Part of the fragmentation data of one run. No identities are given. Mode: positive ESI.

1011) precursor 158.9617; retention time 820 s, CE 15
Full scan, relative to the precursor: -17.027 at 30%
110.412  999
117.960  376
143.074  698

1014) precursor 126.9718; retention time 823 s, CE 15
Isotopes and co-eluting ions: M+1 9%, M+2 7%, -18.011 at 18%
100.342  451
110.163  799
110.643  709
113.536  999
114.157  483
114.778  483
115.477  644
125.233  838

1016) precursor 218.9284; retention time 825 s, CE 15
114.936  370
116.930  290
116.975  322
118.922  774
131.906  387
132.904  322
133.914  999
138.961  242
140.928  500
152.899  628
159.957  306
180.008  419
185.891  354
209.868  411
209.875  357
214.898  338
214.930  628

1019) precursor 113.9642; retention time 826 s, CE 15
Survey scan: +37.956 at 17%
101.095  626
104.104  799
106.102  428
108.896  999

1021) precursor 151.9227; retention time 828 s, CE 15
113.964  999

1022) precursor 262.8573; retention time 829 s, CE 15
100.915  125
111.893  118
126.014  125
130.908  118
131.918  242
132.904  485
133.884  301
133.912  999
134.910  243
135.910  176
138.966  176
147.891  323
149.923  189
149.927  281
150.908  109
150.915  237
151.921  724
151.925  726
154.898  122
156.134  103
160.880  301
170.100  168
175.099  213
177.900  176
178.910  529
179.060  190
179.909  323
180.088  213
183.925  235
189.953  228
204.945  154
212.870  103
215.833  118
231.212  574
236.171  206
240.829  147

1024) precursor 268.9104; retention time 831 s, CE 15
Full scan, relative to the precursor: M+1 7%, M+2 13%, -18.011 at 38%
113.965  215
129.902  661
130.926  230
132.902  446
135.903  230
138.974  336
144.867  476
148.924  338
149.904  751
149.909  215
151.915  430
155.900  230
156.869  230
162.105  230
162.881  507
166.934  891
167.916  565
168.869  261
168.916  475
168.922  286
169.862  522
185.929  353
191.853  276
196.861  261
204.834  430
204.892  353
206.825  599
207.819  415
209.942  538
210.882  999
214.878  492
223.881  842
223.888  350
224.830  292
228.896  323
250.906  292

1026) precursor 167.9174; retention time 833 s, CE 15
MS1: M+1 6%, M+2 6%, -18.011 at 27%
108.962  509
112.955  646
130.962  346
130.966  999
152.060  330

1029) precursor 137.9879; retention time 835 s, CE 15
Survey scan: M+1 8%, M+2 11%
101.007  356
103.861  452
110.077  287
118.141  999
128.846  712

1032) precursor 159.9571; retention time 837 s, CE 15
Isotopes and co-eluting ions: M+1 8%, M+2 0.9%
114.974  216
144.024  999

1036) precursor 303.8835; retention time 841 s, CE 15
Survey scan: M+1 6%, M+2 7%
113.908  75
128.872  999
129.902  180
130.871  64
143.878  80
144.869  342
147.883  64
156.887  64
162.876  78
172.863  793
173.867  363
173.874  130
174.853  139
192.868  149
200.877  78
201.886  67
205.844  98
207.876  100
207.882  94
209.875  594
210.871  132
212.868  64
221.258  125
226.877  98
227.884  737
230.893  68
235.812  125
239.876  122
244.899  75
245.892  78
248.903  119
262.834  112
267.799  78
276.758  81
285.802  88
299.716  68

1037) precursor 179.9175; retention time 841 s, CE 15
100.933  762
115.053  999
134.943  710
141.954  394
163.052  394

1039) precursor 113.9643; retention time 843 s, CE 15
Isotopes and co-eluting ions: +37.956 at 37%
103.368  999
108.543  839

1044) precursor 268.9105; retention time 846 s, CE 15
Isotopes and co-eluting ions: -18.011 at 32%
106.994  273
130.908  212
132.905  652
139.006  227
151.915  390
151.921  999
152.837  516
156.890  392
159.861  273
165.966  743
166.045  288
166.936  212
170.918  591
172.859  303
172.866  243
173.852  227
174.066  243
176.022  243
184.941  485
189.945  227
192.869  425
192.911  330
196.226  273
198.926  227
205.877  364
209.874  243
210.898  273
213.001  212
223.829  319
229.064  273
229.202  212
230.884  394
237.011  500
238.194  256
248.817  319

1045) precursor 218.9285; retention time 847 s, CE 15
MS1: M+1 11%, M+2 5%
102.924  377
107.048  311
114.936  311
118.921  311
132.904  262
136.974  360
137.060  590
143.860  393
178.912  279
189.054  802
193.956  441
195.131  999
206.052  311
206.081  344

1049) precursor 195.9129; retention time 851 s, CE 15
118.921  812
124.142  477
132.906  999
133.911  636
138.965  409
145.891  318
157.002  318
175.837  500
180.038  704

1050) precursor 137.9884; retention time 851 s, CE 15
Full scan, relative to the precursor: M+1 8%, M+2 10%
103.202  999
114.939  426
123.422  452
129.301  452
136.288  833

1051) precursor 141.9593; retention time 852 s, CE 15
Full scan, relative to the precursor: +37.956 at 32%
118.065  999
120.022  730

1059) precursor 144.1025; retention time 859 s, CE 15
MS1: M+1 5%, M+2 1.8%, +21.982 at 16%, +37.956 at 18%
144.104  999

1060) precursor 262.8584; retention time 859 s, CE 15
116.909  110
128.893  178
132.903  340
133.100  104
133.912  319
133.916  169
135.901  118
150.919  192
151.913  207
151.924  999
152.023  141
159.995  148
161.892  111
167.919  207
167.992  111
168.926  148
169.938  215
170.913  141
171.969  109
192.951  170
207.826  126
209.875  252
224.883  155
229.863  170
246.115  141

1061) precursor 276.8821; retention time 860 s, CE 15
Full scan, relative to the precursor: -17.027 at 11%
111.893  76
116.928  91
127.867  151
129.065  77
129.070  68
132.904  999
133.911  513
136.017  95
138.907  115
144.869  68
144.950  103
148.910  135
149.908  362
150.916  318
150.937  155
151.928  91
152.141  80
167.937  76
169.934  171
170.030  68
170.924  159
171.036  139
172.859  195
173.054  139
179.127  127
183.039  76
191.932  90
195.912  593
197.854  80
201.045  247
202.049  187
208.853  119
214.866  80
218.929  131
226.920  175
236.874  95

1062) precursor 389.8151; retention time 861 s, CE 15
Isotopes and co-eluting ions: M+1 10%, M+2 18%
116.962  66
149.024  118
168.003  103
204.828  95
206.819  61
206.825  347
217.834  55
220.003  70
228.852  92
236.971  66
249.832  136
250.833  51
257.836  125
258.837  59
277.136  77
280.797  70
285.786  55
286.789  999
304.800  838
305.247  66
305.791  62
306.799  59
312.792  55
331.776  81
348.841  114
353.855  70

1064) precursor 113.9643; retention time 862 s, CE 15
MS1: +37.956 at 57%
100.369  692
100.516  844
104.126  615
106.994  999

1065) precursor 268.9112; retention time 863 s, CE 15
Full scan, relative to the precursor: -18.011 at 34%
123.055  246
128.875  230
132.902  312
132.908  249
133.912  323
137.079  430
137.961  384
139.918  261
144.866  492
150.915  784
150.944  369
155.861  999
161.891  277
166.934  799
167.919  230
167.932  246
168.881  384
169.876  369
184.943  446
187.861  384
192.910  430
198.933  584
210.882  615
211.920  292
212.872  446
228.254  507
237.234  384
238.029  292
239.753  430
245.824  307
256.837  384

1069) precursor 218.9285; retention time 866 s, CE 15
104.079  480
118.917  365
118.924  574
119.968  461
123.044  384
131.103  269
132.903  845
136.919  922
136.934  596
142.053  384
146.057  538
148.845  999
151.131  442
164.204  288
187.811  288
195.774  288
198.817  442
204.828  365
204.837  307
212.869  288

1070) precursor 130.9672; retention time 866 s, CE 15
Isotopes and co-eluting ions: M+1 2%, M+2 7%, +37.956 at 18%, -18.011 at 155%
131.162  999

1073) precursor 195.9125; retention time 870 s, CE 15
113.966  575
123.044  250
124.091  237
124.967  337
127.849  812
136.933  400
138.094  412
138.158  283
140.957  225
149.053  999
149.852  200
152.064  237
168.859  360
170.192  187
173.928  225
183.054  362
190.837  475

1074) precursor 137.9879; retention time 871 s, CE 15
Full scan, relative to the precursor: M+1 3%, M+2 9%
113.785  999

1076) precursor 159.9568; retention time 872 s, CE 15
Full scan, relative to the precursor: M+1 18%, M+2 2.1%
120.054  615
135.047  999

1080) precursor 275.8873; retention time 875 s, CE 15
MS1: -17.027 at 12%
113.871  145
128.064  80
128.876  150
132.904  235
134.892  99
134.903  150
136.908  115
140.918  80
149.905  87
149.909  181
150.177  115
150.909  82
150.915  303
151.921  504
156.888  110
158.906  110
159.121  130
162.875  120
167.918  140
168.921  85
172.041  104
172.861  100
173.053  135
175.961  90
177.903  140
179.109  110
183.041  135
195.912  145
199.033  90
201.046  999
202.097  80
205.965  94
239.884  195
245.143  165
259.027  120
274.008  95

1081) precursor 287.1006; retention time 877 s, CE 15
130.982  227
144.101  74
144.106  161
145.877  95
148.926  79
149.909  315
149.915  44
150.912  95
150.918  185
157.898  100
157.930  74
165.127  90
191.862  132
192.871  158
202.837  132
209.872  999
209.878  748
209.917  100
209.945  95
210.208  79
210.874  169
211.840  99
212.871  322
214.876  111
226.886  132
227.878  272
227.888  84
228.883  158
229.880  280
230.890  206
231.865  106
235.851  158
247.875  259
250.902  253

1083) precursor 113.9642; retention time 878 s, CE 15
100.765  999
103.481  723

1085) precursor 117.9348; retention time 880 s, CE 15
105.769  999

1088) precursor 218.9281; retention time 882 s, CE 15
114.961  842
115.837  999
116.910  274
116.952  588
118.920  862
126.012  385
130.115  372
130.928  372
132.053  372
132.900  442
132.904  488
132.909  339
136.919  274
142.929  294
145.893  431
149.909  313
160.952  509
161.906  353
176.791  391
183.975  274
193.841  881
199.863  353

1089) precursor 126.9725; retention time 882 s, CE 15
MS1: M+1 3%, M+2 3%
123.969  999

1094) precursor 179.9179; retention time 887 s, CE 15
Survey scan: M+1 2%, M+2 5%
124.052  999
132.905  465
133.212  626
156.120  395

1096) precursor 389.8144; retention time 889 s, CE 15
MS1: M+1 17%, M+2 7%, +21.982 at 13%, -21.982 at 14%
121.030  229
149.024  999
185.835  386
189.871  410
196.894  169
206.812  176
206.820  437
223.849  229
223.919  169
231.865  494
233.933  301
240.995  301
241.852  470
258.832  193
258.876  325
286.787  967
303.794  410
304.798  856
305.078  181
309.081  253
310.807  181
311.838  325
322.282  193
325.839  217
327.840  205
339.832  253
352.764  205
353.804  410
359.073  181
371.805  193

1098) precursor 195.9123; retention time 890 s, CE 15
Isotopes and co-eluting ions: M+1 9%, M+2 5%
104.959  267
111.895  352
117.870  377
120.953  577
127.084  197
127.111  999
132.905  253
135.902  436
164.868  267
180.902  197
194.220  253

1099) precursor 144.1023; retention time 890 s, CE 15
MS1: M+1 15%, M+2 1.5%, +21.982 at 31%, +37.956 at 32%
144.100  999
144.400  253

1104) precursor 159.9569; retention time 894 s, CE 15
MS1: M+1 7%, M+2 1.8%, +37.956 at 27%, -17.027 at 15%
100.932  349
110.903  411
121.992  999

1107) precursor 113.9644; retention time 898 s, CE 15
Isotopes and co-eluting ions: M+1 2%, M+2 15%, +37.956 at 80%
108.471  548
108.745  999

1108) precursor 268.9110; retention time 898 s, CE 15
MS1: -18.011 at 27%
112.969  276
115.054  276
150.912  237
165.072  302
166.931  999
167.923  394
167.935  223
182.156  355
184.135  237
185.879  289
187.023  539
188.816  368
200.931  197
201.150  250
204.816  197
205.818  250
206.823  381
210.882  276
212.837  513
218.828  368
221.806  210
242.077  381
242.894  276
258.842  460
263.792  184

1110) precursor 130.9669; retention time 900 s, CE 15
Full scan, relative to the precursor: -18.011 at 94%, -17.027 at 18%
130.069  999

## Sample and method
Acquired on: Waters SYNAPT G2-S
